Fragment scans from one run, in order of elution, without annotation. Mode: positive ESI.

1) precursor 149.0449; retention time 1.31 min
**+++ (> 30 %)** 73.0472	91.0579	93.0375	149.0450
**++ (5–30 %)** 75.0270	115.9703	116.9662	121.0287	121.0646

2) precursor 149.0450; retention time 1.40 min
**+++ (> 30 %)** 73.0474	75.0267	91.0580	93.0374	121.0287	149.0447
**++ (5–30 %)** 65.0390	69.0356	85.9135	115.9701	116.9660	138.9857

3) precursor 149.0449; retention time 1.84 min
**+++ (> 30 %)** 73.0474	91.0579	93.0371	121.0285	149.0442
**++ (5–30 %)** 53.9286	57.0228	65.0393	75.0268	115.9702	116.9656	117.0390	121.0650

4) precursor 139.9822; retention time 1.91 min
**+++ (> 30 %)** 116.9662	139.9821
**++ (5–30 %)** 74.0970	80.9455	98.9560

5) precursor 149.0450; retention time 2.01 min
**+++ (> 30 %)** 73.0473	91.0579	93.0372	121.0290	149.0448
**++ (5–30 %)** 65.0392	75.0266	79.9492	115.9703	121.0652	127.1185

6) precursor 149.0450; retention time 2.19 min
**+++ (> 30 %)** 73.0476	91.0580	93.0375	121.0284	149.0448
**++ (5–30 %)** 65.0392	75.0269	112.9967	115.9703	116.9660

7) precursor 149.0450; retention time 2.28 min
**+++ (> 30 %)** 73.0475	91.0580	93.0370	121.0284	149.0447
**++ (5–30 %)** 64.9441	65.0393	75.0268	87.8848	115.9700	116.9664	121.0384	138.9849

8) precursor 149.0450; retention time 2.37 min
**+++ (> 30 %)** 73.0474	75.0267	91.0579	93.0372	121.0288	149.0451
**++ (5–30 %)** 61.9089	65.0391	83.0006	115.9705	121.0385

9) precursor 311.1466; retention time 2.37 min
**+++ (> 30 %)** 311.1464
**++ (5–30 %)** 57.0234	120.0809	136.0763	237.0302	237.1100	307.0263

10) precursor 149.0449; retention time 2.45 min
**+++ (> 30 %)** 73.0473	91.0580	93.0375	121.0285	149.0449
**++ (5–30 %)** 65.0392	75.0269	115.9703

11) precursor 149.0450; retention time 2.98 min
**+++ (> 30 %)** 73.0471	91.0580	93.0369	121.0285	149.0449
**++ (5–30 %)** 65.0394	75.0268	115.9700	120.9773

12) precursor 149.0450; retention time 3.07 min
**+++ (> 30 %)** 73.0473	75.0268	91.0579	93.0368	121.0291	149.0451
**++ (5–30 %)** 65.0394	69.0705	115.9704

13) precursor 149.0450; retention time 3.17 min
**+++ (> 30 %)** 73.0473	75.0266	91.0580	93.0368	149.0448
**++ (5–30 %)** 115.9702	121.0286	121.0386

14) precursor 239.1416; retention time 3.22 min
**+++ (> 30 %)** 138.0494	139.0531	142.1226	143.1263	239.1414
**++ (5–30 %)** 98.0183	124.1205
**+ (≤ 5 %)** 56.0499	183.0806

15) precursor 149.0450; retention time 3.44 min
**+++ (> 30 %)** 73.0473	91.0581	93.0368	121.0288	149.0449
**++ (5–30 %)** 65.0393	75.0271	93.0702	115.9705

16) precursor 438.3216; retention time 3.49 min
**+++ (> 30 %)** 298.2021	338.2325	438.3210
**++ (5–30 %)** 195.1373

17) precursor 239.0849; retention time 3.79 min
**+++ (> 30 %)** 172.0063
**++ (5–30 %)** 69.0707	171.0223	183.0215
**+ (≤ 5 %)** 205.0974

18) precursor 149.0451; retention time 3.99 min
**+++ (> 30 %)** 73.0473	91.0580	93.0368	121.0290	149.0450
**++ (5–30 %)** 75.0264	93.0704	115.9698	121.0386

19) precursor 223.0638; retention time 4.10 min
**+++ (> 30 %)** 217.7952
**++ (5–30 %)** 57.0704	73.0473	91.0574	149.0230	207.0324	223.0628

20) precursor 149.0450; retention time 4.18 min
**+++ (> 30 %)** 91.0580	93.0377	121.0286	149.0453
**++ (5–30 %)** 65.0393	73.0474	75.0266	93.0703	115.9703	121.0393

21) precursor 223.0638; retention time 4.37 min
**+++ (> 30 %)** 91.0575	218.7580	223.0631
**++ (5–30 %)** 73.0472	88.0016	141.1338

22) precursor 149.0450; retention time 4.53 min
**+++ (> 30 %)** 73.0472	91.0578	93.0375	121.0285	149.0450
**++ (5–30 %)** 65.0392	75.0268	121.0389

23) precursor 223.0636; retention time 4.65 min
**+++ (> 30 %)** 73.0475	91.0578	93.0542	149.0225	223.0635
**++ (5–30 %)** 65.9650	76.0490	90.0126	121.1016

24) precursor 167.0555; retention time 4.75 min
**+++ (> 30 %)** 84.9603	93.0705	107.0856	139.1238	167.0551

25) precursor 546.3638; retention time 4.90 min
**+++ (> 30 %)** 74.0971
**++ (5–30 %)** 57.0705
**+ (≤ 5 %)** 184.9545	326.1363

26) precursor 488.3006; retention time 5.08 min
**+++ (> 30 %)** 74.0970
**++ (5–30 %)** 57.0707	119.0858	135.0805

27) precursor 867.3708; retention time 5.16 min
**+++ (> 30 %)** 453.1675
**++ (5–30 %)** 218.9164	437.1908

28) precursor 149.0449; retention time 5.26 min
**+++ (> 30 %)** 73.0474	75.0268	91.0580	93.0374	121.0287	149.0448
**++ (5–30 %)** 65.0393	93.0705

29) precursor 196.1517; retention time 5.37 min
**+++ (> 30 %)** 91.0578
**++ (5–30 %)** 61.0110	73.0473	79.0213	81.0705	93.0373	105.0733	107.0525	173.1356

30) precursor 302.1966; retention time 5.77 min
**+++ (> 30 %)** 169.0351	197.0662	223.1187	225.0974	251.1494	253.1292	279.1806
**++ (5–30 %)** 171.0143	183.0505	195.0867	199.0452	221.1688	227.0764	237.1341

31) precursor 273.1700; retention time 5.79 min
**+++ (> 30 %)** 169.0347	171.0139	197.0660	199.0452	225.0972
**++ (5–30 %)** 151.0241	153.0034	155.0190	179.0554	181.0710	183.0504	207.0866	209.1024

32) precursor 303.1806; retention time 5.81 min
**+++ (> 30 %)** 171.0140	237.0976
**++ (5–30 %)** 153.0035	155.0190	221.1021	303.1808
**+ (≤ 5 %)** 83.9682	109.1017	141.8553	190.1922	219.0866

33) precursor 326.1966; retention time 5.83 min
**+++ (> 30 %)** 171.0139	237.0974
**++ (5–30 %)** 153.0038	155.0189	221.1029	303.1820
**+ (≤ 5 %)** 53.0055	74.0972	102.0917	104.1144	105.0411	219.0862

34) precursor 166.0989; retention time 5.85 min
**+++ (> 30 %)** 151.0754
**++ (5–30 %)** 115.9643	116.9721	123.0443	133.9747	166.0988

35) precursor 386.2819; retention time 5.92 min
**+++ (> 30 %)** 74.0970
**++ (5–30 %)** 57.0706	119.0860

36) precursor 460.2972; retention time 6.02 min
**+++ (> 30 %)** 74.0970	275.0830	331.1454
**++ (5–30 %)** 57.0705	387.2072

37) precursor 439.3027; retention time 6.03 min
**+++ (> 30 %)** 379.2816	439.3025
**++ (5–30 %)** 218.9681
**+ (≤ 5 %)** 303.3275

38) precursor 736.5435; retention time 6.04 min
**+++ (> 30 %)** 74.0970
**++ (5–30 %)** 57.0705	439.2021	495.2653	551.3286
**+ (≤ 5 %)** 383.1404

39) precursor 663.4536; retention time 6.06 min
**+++ (> 30 %)** 327.0779	383.1406	439.2031	495.2654	551.3274
**++ (5–30 %)** 57.0706	222.8106	607.3912
**+ (≤ 5 %)** 55.0282	495.1821	663.4600

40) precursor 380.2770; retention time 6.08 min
**+++ (> 30 %)** 81.0190	94.0267	222.1462
**++ (5–30 %)** 74.0973	108.0422	136.0731	150.0887	164.1044	178.1198	192.1340	193.1442	238.1417	250.1784	380.2769

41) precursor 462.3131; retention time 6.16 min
**+++ (> 30 %)** 74.0971
**++ (5–30 %)** 57.0707	119.0866
**+ (≤ 5 %)** 266.3258	303.3114	455.8687

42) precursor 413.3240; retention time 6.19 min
**+++ (> 30 %)** 413.3242
**++ (5–30 %)** 57.0706
**+ (≤ 5 %)** 79.9233	227.7831	310.3339

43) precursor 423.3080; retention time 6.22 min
**+++ (> 30 %)** 57.0706	363.2869	423.3076
**++ (5–30 %)** 227.1064	339.2308
**+ (≤ 5 %)** 283.1683	303.3417	367.2344

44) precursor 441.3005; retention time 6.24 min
**+++ (> 30 %)** 57.0706
**++ (5–30 %)** 222.2253	227.1059	283.1680	329.1673	339.2334	385.2297	403.2371	423.2886
**+ (≤ 5 %)** 74.0970	95.0855	156.9912	311.1641	367.2255

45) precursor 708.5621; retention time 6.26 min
**+++ (> 30 %)** 74.0970
**++ (5–30 %)** 57.0706	218.2159	439.2027	495.2607
**+ (≤ 5 %)** 218.2424	309.2787	383.1373

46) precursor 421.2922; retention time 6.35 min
**+++ (> 30 %)** 265.1771	309.1665	421.2887
**++ (5–30 %)** 179.0301	197.0419	365.2559
**+ (≤ 5 %)** 57.0703	73.9934	135.0413	153.0511	182.1801	184.1155	217.1514	291.1554

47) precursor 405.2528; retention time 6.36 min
**+++ (> 30 %)** 218.0163	293.1277
**++ (5–30 %)** 237.0645	293.1647	303.3145	349.2280	405.2479
**+ (≤ 5 %)** 203.1003	301.1948

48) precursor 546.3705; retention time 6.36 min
**+++ (> 30 %)** 74.0970
**++ (5–30 %)** 57.0706	218.8234	361.1550	417.2168
**+ (≤ 5 %)** 218.8493	263.0464	303.3256	473.2828

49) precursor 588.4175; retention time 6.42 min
**+++ (> 30 %)** 74.0970
**++ (5–30 %)** 57.0706	347.1403	403.2031	459.2657
**+ (≤ 5 %)** 218.1865	291.0775

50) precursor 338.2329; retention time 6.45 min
**+++ (> 30 %)** 183.0504
**++ (5–30 %)** 155.0189	165.0397	171.0139	249.1340	303.3369
**+ (≤ 5 %)** 57.0706	69.0707	71.0863	83.0863	97.1018	116.0138	167.0552

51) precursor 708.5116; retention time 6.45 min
**+++ (> 30 %)** 383.1403	439.2028	495.2654	551.3281
**++ (5–30 %)** 57.0706	327.0779	607.3901	663.4528
**+ (≤ 5 %)** 55.0280

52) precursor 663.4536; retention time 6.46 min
**+++ (> 30 %)** 327.0779	383.1405	439.2030	495.2656	551.3281
**++ (5–30 %)** 57.0706	607.3908
**+ (≤ 5 %)** 55.0279	219.0159	251.0459

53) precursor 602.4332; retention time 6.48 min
**+++ (> 30 %)** 74.0970
**++ (5–30 %)** 57.0706	305.0930	361.1571	417.2173	473.2814
**+ (≤ 5 %)** 211.0517	303.3148

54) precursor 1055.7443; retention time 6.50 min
**+++ (> 30 %)** 393.2976	685.4354
**++ (5–30 %)** 217.9529

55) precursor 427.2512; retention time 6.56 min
**+++ (> 30 %)** 213.0065	214.9857	229.0013	232.9962	247.0119	427.2511
**++ (5–30 %)** 197.0115	198.9907	230.9810	248.9909	265.0740	279.0894	281.0689	297.0638

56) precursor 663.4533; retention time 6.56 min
**+++ (> 30 %)** 327.0777	383.1405	439.2032	495.2659	551.3286
**++ (5–30 %)** 57.0706	607.3925
**+ (≤ 5 %)** 55.0282	303.3186

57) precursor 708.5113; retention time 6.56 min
**+++ (> 30 %)** 383.1404	439.2025	495.2660	551.3281	607.3907
**++ (5–30 %)** 57.0705	327.0776	663.4547
**+ (≤ 5 %)** 55.0284	473.0541	567.6636

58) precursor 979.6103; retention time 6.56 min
**+++ (> 30 %)** 521.3153
**++ (5–30 %)** 218.1959	303.3342	481.2842
**+ (≤ 5 %)** 218.2221	521.4043

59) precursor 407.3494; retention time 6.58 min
**+++ (> 30 %)** 407.3491
**++ (5–30 %)** 83.0107	223.0129
**+ (≤ 5 %)** 114.9919	278.0678

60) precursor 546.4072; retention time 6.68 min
**+++ (> 30 %)** 333.1612	389.2240	445.2865
**++ (5–30 %)** 57.0707	74.0970	277.0976	501.3459
**+ (≤ 5 %)** 61.0104	71.0100	436.0684

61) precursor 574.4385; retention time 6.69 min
**+++ (> 30 %)** 74.0970	389.2235
**++ (5–30 %)** 57.0706	217.9469	277.0987	333.1614	445.2864	501.3510
**+ (≤ 5 %)** 217.9743

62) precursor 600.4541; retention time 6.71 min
**+++ (> 30 %)** 74.0970	471.3024
**++ (5–30 %)** 57.0706	218.1317	359.1774	415.2395	527.3654
**+ (≤ 5 %)** 218.1048	303.1135

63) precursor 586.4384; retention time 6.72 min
**+++ (> 30 %)** 74.0970
**++ (5–30 %)** 57.0706	218.2020	289.0981	345.1605	401.2235	457.2859	513.3488

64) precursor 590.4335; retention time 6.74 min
**+++ (> 30 %)** 74.0970
**++ (5–30 %)** 57.0706	217.9870	218.0142	251.0461	307.1111	363.1714	419.2322
**+ (≤ 5 %)** 303.3432

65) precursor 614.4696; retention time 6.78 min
**+++ (> 30 %)** 74.0970	485.3176
**++ (5–30 %)** 57.0706	317.1295	373.1925	429.2550	541.3791

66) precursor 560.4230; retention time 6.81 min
**+++ (> 30 %)** 347.1770	403.2395	459.3017
**++ (5–30 %)** 57.0706	291.1139	515.3636
**+ (≤ 5 %)** 111.0654	132.8955	453.4989

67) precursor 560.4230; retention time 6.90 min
**+++ (> 30 %)** 217.9315	347.1772	403.2394	459.3018
**++ (5–30 %)** 54.0537	57.0705	217.8993	217.9645	231.1425	277.0110	291.1125	303.3187	515.3633

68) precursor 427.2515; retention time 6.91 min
**+++ (> 30 %)** 213.0066	214.9860	229.0015	232.9976	247.0124	427.2526
**++ (5–30 %)** 197.0116	198.9901	217.0018	265.0746	279.0904	281.0677	295.0843	297.0630

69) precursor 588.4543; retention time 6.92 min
**+++ (> 30 %)** 74.0970	403.2401
**++ (5–30 %)** 57.0705	111.9594	162.1657	291.1154	347.1760	450.1633	459.3004
**+ (≤ 5 %)** 70.9214

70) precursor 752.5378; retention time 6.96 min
**+++ (> 30 %)** 74.0970	217.9323	455.1978	511.2616	567.3237	623.3849
**++ (5–30 %)** 57.0707	182.8461	217.9059	287.0851	305.0932	340.3138	399.1327	554.9239

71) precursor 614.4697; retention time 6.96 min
**+++ (> 30 %)** 74.0970	373.1913	429.2549	485.3171
**++ (5–30 %)** 57.0705	218.0315	317.1298	429.3213	541.3804
**+ (≤ 5 %)** 303.3206

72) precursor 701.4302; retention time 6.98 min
**+++ (> 30 %)** 218.1034	701.4285
**++ (5–30 %)** 77.9345	303.3283	538.4656	581.3998	589.3031	644.3608	645.3655
**+ (≤ 5 %)** 553.2004

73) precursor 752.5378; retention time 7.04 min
**+++ (> 30 %)** 74.0970
**++ (5–30 %)** 57.0705	217.8727	217.8957	493.2465	549.3122	605.3738	661.4392
**+ (≤ 5 %)** 303.3383	511.2611	567.3234	623.3862

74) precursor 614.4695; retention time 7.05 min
**+++ (> 30 %)** 74.0970	429.2556
**++ (5–30 %)** 57.0706	218.0242	218.0507	317.1289	373.1933	485.3188	513.3461	541.3823
**+ (≤ 5 %)** 81.0045	202.2364	303.3405

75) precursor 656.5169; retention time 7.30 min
**+++ (> 30 %)** 74.0971	527.3648
**++ (5–30 %)** 57.0706	57.0735	303.3439	415.2404	471.3026	583.4242
**+ (≤ 5 %)** 172.9935

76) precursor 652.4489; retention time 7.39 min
**+++ (> 30 %)** 327.0775	383.1403	439.2030	495.2656	551.3280
**++ (5–30 %)** 57.0706	607.3893
**+ (≤ 5 %)** 55.0281	303.3317

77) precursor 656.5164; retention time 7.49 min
**+++ (> 30 %)** 74.0970	217.8187	415.2408	471.3025	527.3644
**++ (5–30 %)** 57.0706	88.0564	217.7929	255.1967	303.3318	359.1764	471.2348	583.4237

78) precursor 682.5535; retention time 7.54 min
**+++ (> 30 %)** 74.0970
**++ (5–30 %)** 57.0707	159.0207	215.0838	217.9488
**+ (≤ 5 %)** 271.1461	303.3168

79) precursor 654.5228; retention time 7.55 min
**+++ (> 30 %)** 159.0206	215.0834
**++ (5–30 %)** 57.0706	74.0968	89.1007	215.0610	235.8334	271.1454	501.0830

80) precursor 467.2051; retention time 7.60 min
**+++ (> 30 %)** 62.9824	198.9649	218.1460	242.9541	311.0910	355.0796	467.2044
**++ (5–30 %)** 218.1255	303.3309

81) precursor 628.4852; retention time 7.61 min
**+++ (> 30 %)** 217.8211	415.2393	471.3021	527.3649
**++ (5–30 %)** 57.0705	303.3298	359.1783	583.4249
**+ (≤ 5 %)** 79.9101	263.7968	587.7286

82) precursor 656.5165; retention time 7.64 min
**+++ (> 30 %)** 74.0970	471.3015	527.3647
**++ (5–30 %)** 57.0705	359.1767	415.2386	583.4271
**+ (≤ 5 %)** 345.1602

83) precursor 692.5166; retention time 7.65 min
**+++ (> 30 %)** 479.2719	535.3339	591.3948
**++ (5–30 %)** 57.0705	423.2076	647.4568
**+ (≤ 5 %)** 216.1264	367.1442	403.2377	409.7978	432.3890	446.6873

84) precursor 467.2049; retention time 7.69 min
**+++ (> 30 %)** 198.9646	242.9541	311.0896	355.0793	467.2043
**++ (5–30 %)** 62.9824	218.1545
**+ (≤ 5 %)** 51.9105	198.9857	303.3254

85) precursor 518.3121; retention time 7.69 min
**+++ (> 30 %)** 202.9619	220.9727
**++ (5–30 %)** 74.0970	333.0977	445.2184
**+ (≤ 5 %)** 67.9212	71.0861	123.8590	235.1306

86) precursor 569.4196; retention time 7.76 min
**+++ (> 30 %)** 74.0971
**++ (5–30 %)** 57.0706	240.9835	254.9626	254.9982	256.9778	274.9888	323.0620	405.1402	407.1567
**+ (≤ 5 %)** 258.9937	272.9734	339.0568	487.2214

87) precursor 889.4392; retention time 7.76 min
**+++ (> 30 %)** 198.9645	217.8689	355.0800	467.2061
**++ (5–30 %)** 62.9823	77.9523	242.9547	303.3228	311.0910	432.2326	566.0043	638.2518	849.7299	876.5430

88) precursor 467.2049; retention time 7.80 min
**+++ (> 30 %)** 62.9824	198.9648	242.9547	311.0898	355.0794	467.2049
**+ (≤ 5 %)** 51.9105	218.2700	224.9444	311.1302	355.1293

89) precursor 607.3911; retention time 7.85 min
**+++ (> 30 %)** 217.9231	439.2014	495.2649
**++ (5–30 %)** 57.0708	217.9015	228.2205	303.3437	307.1094	363.1707	383.1407	495.1835	551.3297

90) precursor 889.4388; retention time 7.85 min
**+++ (> 30 %)** 355.0788	467.2049
**++ (5–30 %)** 62.9824	198.9646	220.8162	242.9544	311.0886
**+ (≤ 5 %)** 112.9738	116.9143	221.1193	437.9294	450.0348	490.3982

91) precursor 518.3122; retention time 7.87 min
**+++ (> 30 %)** 202.9621	220.9726
**++ (5–30 %)** 57.0706	71.0863	74.0970	131.9750	162.9691	218.1244	218.1623	239.0737	257.0834	280.1003	315.0848	333.0983

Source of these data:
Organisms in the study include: Botrytis cinerea, Bacillus subtilis
MS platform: Q Exactive HF
Preparation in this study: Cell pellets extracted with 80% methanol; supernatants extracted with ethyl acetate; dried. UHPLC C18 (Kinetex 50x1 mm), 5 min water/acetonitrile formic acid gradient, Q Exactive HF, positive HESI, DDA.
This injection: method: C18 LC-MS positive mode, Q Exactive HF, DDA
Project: Botrytis-Bacillus - Interaction
Tags: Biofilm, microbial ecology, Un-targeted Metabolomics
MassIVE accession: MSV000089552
